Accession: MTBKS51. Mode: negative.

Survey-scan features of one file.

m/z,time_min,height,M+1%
720.673,0.79,9.7e1,-
616.743,0.79,9.7e1,-
1223.452,0.79,8.9e1,-
700.702,0.79,8.2e1,-
296.877,0.79,1.3e3,6
212.918,0.79,5.0e2,-
382.837,0.79,3.3e2,-
466.799,0.79,3.0e2,-
112.985,0.79,2.1e2,-
1310.390,0.79,1.5e2,-
1224.442,0.79,1.3e2,-
129.963,0.79,7.9e1,-
1349.387,0.79,5.7e1,-
1294.426,0.79,5.3e1,-
128.955,0.80,2.8e3,-
470.757,0.80,4.3e2,-
554.715,0.80,4.3e2,-
130.957,0.80,2.8e2,-
812.568,0.80,1.9e2,-
424.981,0.80,1.4e2,-
1626.278,0.80,5.1e1,-
257.063,0.81,3.4e2,-
173.101,0.82,7.4e2,-
104.033,0.82,5.1e2,-
333.053,0.82,1.6e2,-
131.042,0.83,1.1e3,-
127.048,0.83,3.4e2,-
113.034,0.83,1.5e2,-
114.018,0.83,1.1e2,-
128.034,0.84,2.1e2,-
109.039,0.84,1.8e2,-
208.053,0.85,2.2e3,-
242.053,0.85,2.1e2,-
162.936,0.85,1.3e3,-
245.040,0.85,2.2e2,-
164.938,0.85,1.4e2,-
259.020,0.85,1.1e2,-
434.797,0.85,9.6e1,-
124.982,0.85,6.3e1,-
674.654,0.85,5.7e1,-
355.086,0.86,1.2e2,-
456.032,0.86,1.0e2,-
399.812,0.87,5.6e1,-
165.038,0.88,6.9e1,-
107.993,0.88,6.7e1,-
602.995,0.90,1.6e2,-
703.945,0.90,7.1e1,-
299.024,0.91,8.8e1,-
215.066,0.91,5.0e1,-
565.038,0.92,5.7e2,18
232.886,0.93,1.5e2,-
316.736,0.93,9.9e1,-
404.095,0.94,1.6e3,-
341.101,0.94,1.1e3,-
405.105,0.94,2.2e2,-
606.062,0.94,2.0e2,14
719.188,0.94,1.8e2,-
1297.189,0.94,1.5e2,-
505.052,0.94,1.1e2,-
1262.221,0.94,1.0e2,-
135.920,0.94,7.6e1,-
918.105,0.94,6.7e1,-
1260.227,0.94,5.4e1,-
781.186,0.95,1.3e3,30
175.019,0.95,1.1e3,-
377.077,0.95,1.1e3,16
422.018,0.95,1.0e3,-
436.033,0.95,9.5e2,-
1161.247,0.95,6.8e2,44
683.214,0.95,5.2e2,-
440.081,0.95,5.2e2,-
242.074,0.95,4.3e2,-
643.161,0.95,3.8e2,-
601.123,0.95,3.7e2,-
819.137,0.95,3.7e2,42
584.185,0.95,2.9e2,-
342.109,0.95,2.3e2,-
337.071,0.95,2.3e2,-
441.078,0.95,2.2e2,-
917.118,0.95,2.2e2,-
438.029,0.95,2.1e2,-
764.129,0.95,2.0e2,-
179.053,0.95,2.0e2,-
376.036,0.95,1.4e2,-
452.030,0.95,1.3e2,-
539.131,0.95,8.9e1,-
665.157,0.95,7.3e1,-
503.150,0.95,7.2e1,-
161.045,0.95,5.9e1,-
115.001,0.96,3.5e2,-
540.040,0.96,2.7e2,-
1004.198,0.96,1.6e2,72
945.114,0.96,9.6e1,-
622.139,0.96,9.4e1,-
306.075,0.96,9.2e1,-
113.030,0.96,7.7e1,-
323.025,0.96,7.4e1,-
653.062,0.96,6.2e1,-
133.011,0.98,2.3e2,-
566.043,1.03,1.0e2,-
